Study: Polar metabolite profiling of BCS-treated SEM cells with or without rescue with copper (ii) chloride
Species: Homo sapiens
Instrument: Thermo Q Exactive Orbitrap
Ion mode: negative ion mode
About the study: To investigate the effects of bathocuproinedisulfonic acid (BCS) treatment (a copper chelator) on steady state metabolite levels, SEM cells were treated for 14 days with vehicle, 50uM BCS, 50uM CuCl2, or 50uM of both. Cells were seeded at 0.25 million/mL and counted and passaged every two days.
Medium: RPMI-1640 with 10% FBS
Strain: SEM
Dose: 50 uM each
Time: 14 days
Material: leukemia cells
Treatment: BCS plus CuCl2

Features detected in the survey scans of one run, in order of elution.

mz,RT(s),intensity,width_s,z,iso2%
429.069,426,1.5e5,10,-,-
449.094,426,1.2e5,9,-,-
422.986,426,1.1e5,6,-,-
395.050,426,1.1e5,13,-,-
586.993,427,2.4e5,17,-,-
548.967,427,1.8e5,7,-,-
243.062,427,2.2e5,9,-,-
394.751,427,1.9e5,13,-,-
169.087,427,1.5e5,56,-,-
261.980,427,1.4e5,16,-,-
157.123,429,1.7e6,131,-,-
121.029,429,1.7e6,129,-,-
323.062,429,1.4e6,11,1,-
115.076,429,1.1e6,75,-,-
327.960,429,7.3e5,9,1,-
129.092,429,5.1e5,62,-,-
338.016,429,3.5e5,52,-,-
143.035,429,3.0e5,13,-,-
283.046,429,2.7e5,18,-,-
185.155,429,2.6e5,41,-,-
166.015,429,2.1e5,52,-,-
207.024,429,1.9e5,50,-,-
235.170,429,1.9e5,58,-,-
371.063,429,1.8e5,54,-,-
151.981,429,1.8e5,40,-,-
372.971,429,1.8e5,8,-,-
201.004,429,1.6e5,9,-,-
250.145,429,1.5e5,17,-,-
294.994,429,1.3e5,6,-,-
292.964,429,1.2e5,25,-,-
262.988,429,1.1e5,4,-,-
274.057,429,1.0e5,13,-,-
215.020,430,5.5e5,15,-,-
395.000,430,2.4e5,12,-,-
113.024,430,2.2e5,24,-,-
205.160,430,2.0e5,59,-,-
428.934,430,1.6e5,52,-,-
144.111,430,1.5e5,22,-,-
185.969,430,1.3e5,9,-,-
307.067,430,1.1e5,15,-,-
120.070,432,1.3e6,6,-,-
164.989,432,8.9e5,31,-,-
80.965,432,8.3e5,59,-,-
139.999,432,4.7e5,9,-,-
213.041,432,4.3e5,25,-,-
394.944,432,3.8e5,13,-,-
183.988,432,2.0e5,19,-,-
191.056,432,1.9e5,10,-,-
118.005,432,1.4e5,12,-,-
199.098,432,1.3e5,50,-,-
297.475,432,1.2e5,6,-,-
131.071,432,1.2e5,7,-,-
173.046,432,1.2e5,12,-,-
768.971,432,1.1e5,6,-,-
252.486,433,1.8e5,11,-,-
315.036,433,1.4e5,24,-,-
296.476,433,9.8e5,10,2,-
458.903,433,7.9e5,15,1,52
219.051,433,6.5e5,37,-,-
187.098,433,5.9e5,24,-,-
286.920,433,5.2e5,18,-,-
391.089,433,4.2e5,14,-,-
274.481,433,4.1e5,13,2,-
135.971,433,2.4e5,16,-,-
701.028,433,2.4e5,10,-,-
139.005,433,2.1e5,9,-,-
288.917,433,2.1e5,10,-,-
171.041,433,1.9e5,24,-,-
455.969,433,1.7e5,10,-,-
237.487,433,1.7e5,9,-,-
627.950,433,1.7e5,37,-,-
240.052,433,1.5e5,11,-,-
444.972,433,1.3e5,12,-,-
518.016,433,1.1e5,13,-,-
275.479,433,1.1e5,6,-,-
394.897,434,1.4e5,24,-,-
303.036,435,1.2e6,30,1,-
195.030,435,3.6e5,13,-,-
243.023,435,2.2e5,10,-,-
130.087,435,1.9e5,49,-,-
158.127,435,1.8e5,59,-,-
159.030,435,1.8e5,13,-,-
185.046,435,1.5e5,9,-,-
198.954,435,1.4e5,15,-,-
190.036,435,1.3e5,7,-,-
267.051,435,1.2e5,9,-,-
461.904,435,1.0e5,13,-,-
298.003,436,1.2e6,13,1,-
295.046,436,3.4e5,8,-,-
93.034,436,3.2e5,64,-,-
146.025,436,1.4e5,52,-,-
245.039,438,9.2e5,14,-,-
625.952,438,7.0e5,43,-,-
115.059,438,4.9e5,13,-,-
124.023,438,4.9e5,67,-,-
419.064,438,3.8e5,9,-,-
81.046,438,3.0e5,56,-,-
394.752,438,1.8e5,9,-,-
355.001,438,1.8e5,16,1,-
793.943,438,1.6e5,15,-,-
